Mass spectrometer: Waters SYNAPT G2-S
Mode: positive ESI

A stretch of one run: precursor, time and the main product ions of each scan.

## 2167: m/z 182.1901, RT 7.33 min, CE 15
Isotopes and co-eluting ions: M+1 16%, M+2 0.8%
97.9695 100
170.0969 55
143.9324 42
124.0768 40
83.0838 30

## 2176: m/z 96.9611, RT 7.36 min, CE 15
71.9624 100
57.0691 69
73.0115 20
56.9551 19

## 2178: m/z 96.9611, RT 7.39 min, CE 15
66.8207 100

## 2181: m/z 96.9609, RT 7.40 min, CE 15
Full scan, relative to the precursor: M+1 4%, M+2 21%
57.9823 100
66.0806 13
73.9937 11
63.9891 10
61.0236 10
67.9477 10
85.0849 6

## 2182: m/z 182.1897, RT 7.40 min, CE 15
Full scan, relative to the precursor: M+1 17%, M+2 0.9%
182.1867 100
102.0647 47
97.9709 39
140.0349 28

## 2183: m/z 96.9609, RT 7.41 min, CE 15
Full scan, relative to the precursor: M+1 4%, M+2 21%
51.2236 100

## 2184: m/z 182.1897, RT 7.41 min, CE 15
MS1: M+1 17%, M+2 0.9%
102.9542 100
83.0858 90
111.9955 83
100.1129 76
182.1926 72
98.9640 68

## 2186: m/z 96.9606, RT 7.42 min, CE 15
57.9940 100
88.9199 72
52.9605 68

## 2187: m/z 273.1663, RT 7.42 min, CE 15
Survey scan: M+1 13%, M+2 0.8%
273.1670 100
200.1463 17
220.1026 15
246.0417 13
144.8675 12
128.8703 11
158.0444 9
129.8850 8
154.9111 8
132.9036 6
191.9680 6
127.8626 5
201.8867 5
260.7875 5
187.1213 5
188.8607 4
157.8992 4
217.8562 3

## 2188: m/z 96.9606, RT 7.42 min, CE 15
96.1062 100

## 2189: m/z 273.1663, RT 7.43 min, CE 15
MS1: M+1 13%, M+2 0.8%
273.1663 100
151.9224 11
136.0615 6
179.0366 6
151.9117 5
194.9721 5
141.8742 4

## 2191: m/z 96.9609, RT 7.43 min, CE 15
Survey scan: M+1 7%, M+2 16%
87.3749 100
50.4677 75
57.1942 41
58.9484 33
51.7153 30
82.1780 26
54.6758 25
59.4616 25
51.6589 23
79.8589 23
94.1621 21
53.1878 19
82.0075 18
60.0966 15
88.9876 12
64.1949 12
52.4142 11
63.1156 11
94.6379 10

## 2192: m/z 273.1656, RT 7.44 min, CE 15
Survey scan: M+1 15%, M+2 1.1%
273.1653 100
179.0191 28
110.8825 19
214.9224 19
115.0466 16
191.9384 14
176.8855 13
269.2028 13
159.0928 7
209.9436 7
184.8916 5
127.9070 5
155.8591 5
182.9521 4

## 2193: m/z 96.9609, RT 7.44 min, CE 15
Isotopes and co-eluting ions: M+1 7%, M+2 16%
87.1894 100

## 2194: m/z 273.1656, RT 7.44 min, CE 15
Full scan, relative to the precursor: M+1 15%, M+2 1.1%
273.1658 100
167.9164 8
164.9262 6
139.8646 5
148.9086 5
173.8708 5
200.8990 5
216.0791 5
172.8617 4
95.9697 4

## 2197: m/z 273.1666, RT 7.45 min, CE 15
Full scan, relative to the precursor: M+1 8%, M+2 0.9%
273.1669 100
71.8947 9
129.9045 7
167.0726 5
197.8649 5
264.2591 5
229.8976 5
187.8724 4
202.8756 4
127.8665 3
212.8727 3
130.0326 3
134.0933 3
176.1165 3
231.1406 3
113.9106 2

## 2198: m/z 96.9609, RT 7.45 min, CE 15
74.2176 100

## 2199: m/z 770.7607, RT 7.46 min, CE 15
617.2027 100
646.8708 90
675.3507 79
726.3286 63
697.3604 61
732.9276 60
749.7158 58
717.5402 57
768.6862 56
702.5771 55
733.8345 54
624.8596 53
541.0507 49
582.5934 45
676.9477 37
726.7177 35
364.6958 34
546.7309 33
340.1977 32
491.2747 32
682.1665 31
221.1263 30
754.5171 30
742.1124 29
758.4327 29
110.0711 29
187.1397 29
484.2548 29

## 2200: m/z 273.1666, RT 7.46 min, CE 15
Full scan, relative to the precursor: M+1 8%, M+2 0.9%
273.1667 100
182.8611 7
254.1536 5
125.0606 5
192.9418 4
235.0655 3
174.0563 3
203.1688 3
128.1283 3
157.8959 3
112.9904 3
128.8712 2
172.8628 2
174.8579 2
269.0181 2

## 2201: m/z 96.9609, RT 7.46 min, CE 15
85.7727 100

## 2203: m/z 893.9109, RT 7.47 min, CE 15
767.9097 100
820.2282 93
828.0225 64
815.3809 50
840.4065 49
824.5002 47
767.1144 44
893.9030 44
811.3018 43
888.4094 43
889.6353 42
879.5366 42
886.3079 40
790.4775 40
890.1501 38
781.2466 37
799.2938 36
867.7054 36
892.0702 36
836.6660 35
830.7248 35
853.1581 34
801.0433 33
883.4110 32
881.9512 31
798.9455 30
881.3358 30
847.0341 30

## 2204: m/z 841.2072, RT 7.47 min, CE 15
824.3598 100
839.6715 81
813.3789 68
839.5129 64
797.3170 59
831.2095 59
831.6898 57
833.6214 56
129.1011 56
734.6635 50
834.9638 48
711.6600 46
825.5522 45
838.8731 44
120.0821 41
829.0483 41
806.2856 40
497.3765 40
718.4392 39
805.4278 39
824.4878 37
717.9270 35
808.2906 35
349.6849 35
829.2076 35
274.1162 35
693.3835 34
835.9770 34

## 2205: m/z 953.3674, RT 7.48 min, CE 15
941.8927 100
932.7778 93
945.0176 88
824.4891 80
947.5392 78
951.5695 77
942.1406 74
934.4221 73
933.1065 66
921.7897 65
950.2155 60
941.9240 60
936.6816 58
921.9370 57
944.6533 56
953.3665 55
943.0838 55
947.9261 52
937.9917 52
949.8010 52
949.5164 51
950.8618 48
781.4988 48
930.0511 48
899.7808 47
951.5356 47
933.4720 45
911.2111 45

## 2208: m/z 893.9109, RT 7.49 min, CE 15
870.7933 100
892.3863 79
892.0253 59
878.9346 56
889.8693 51
850.0047 50
835.1116 49
890.8467 43
886.9442 43
842.5746 42
879.5393 40
890.7156 39
120.0818 37
816.7450 37
878.4030 36
891.7681 36
717.4361 35
882.9672 34
841.3033 34
883.2847 33
824.4962 32
892.1397 32
861.7918 30
717.9257 30
836.6595 30
893.9095 30
129.1023 29
84.0812 29

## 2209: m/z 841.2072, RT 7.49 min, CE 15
839.1523 100
825.6740 92
815.3163 90
830.3167 78
839.5449 63
837.5022 58
829.0212 53
837.0168 51
824.4845 49
129.1014 48
822.2639 46
837.7300 46
830.8311 46
835.3815 46
839.3754 44
779.9119 41
831.2039 41
803.4330 40
819.2509 39
832.8066 39
827.7444 38
838.8484 36
780.8280 35
342.1280 34
824.5065 33
816.2421 33
832.5553 33
84.0813 33

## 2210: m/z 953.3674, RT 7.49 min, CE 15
953.3616 100
888.2900 29
896.9406 28
129.1017 27
928.3013 25
951.5024 25
936.5704 23
913.0594 21
909.3962 21
825.4883 20
825.0001 20
933.0612 19
950.2795 18
932.7105 18
936.4211 18
717.9266 18
926.6284 18
924.5870 17
930.1176 16
935.5276 16
940.3295 16
948.2004 16
930.3443 15
941.8197 15
934.5020 15
886.9444 15
935.1102 15
944.6697 15

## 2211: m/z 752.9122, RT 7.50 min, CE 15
669.3432 100
129.1024 95
676.8055 77
157.0973 65
733.7656 65
693.0284 56
745.9161 55
550.3391 53
655.5168 51
84.0453 48
685.4758 46
693.0522 46
687.3799 45
197.1259 43
84.0793 42
120.0835 42
717.9352 41
663.7771 40
714.0341 39
578.6609 38
749.7888 37
151.0887 36
553.0682 36
115.0526 36
711.9111 35
673.5627 35
525.3560 35
750.2252 35

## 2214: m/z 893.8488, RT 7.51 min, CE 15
893.8532 100
789.1618 63
800.1162 58
717.4265 57
824.9958 55
821.0234 54
872.9534 47
889.4114 45
882.0944 44
862.5103 41
883.2892 39
824.4932 37
891.7665 37
129.1018 36
794.6958 36
883.0290 34
793.7927 34
884.1592 33
736.9603 32
861.8121 32
886.9012 32
824.0950 31
694.7529 31
883.2271 30
717.9257 30
753.6215 30
861.1669 30
887.5235 29

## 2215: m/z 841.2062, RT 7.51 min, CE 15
129.1019 100
834.9727 83
717.4317 79
833.3585 73
773.9667 67
837.4448 65
84.0816 60
699.0526 59
839.2445 57
829.0169 52
778.3867 50
104.0526 48
831.5811 46
717.9315 46
834.3160 46
823.2966 45
839.5511 44
824.4955 43
740.3303 43
811.0955 43
836.0015 43
839.6382 43
801.3994 42
778.7466 39
791.6196 39
631.9119 39
825.3871 38
802.9329 37

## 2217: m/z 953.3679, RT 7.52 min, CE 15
953.3579 100
950.1497 52
944.2938 48
811.4138 38
940.7596 37
942.3724 35
940.5180 34
950.4496 34
951.1477 34
824.4922 33
574.8643 31
949.9128 28
897.4021 27
843.6757 26
941.9702 26
809.9183 25
918.1387 25
717.9348 25
909.8742 23
949.0839 23
951.7993 23
825.4982 23
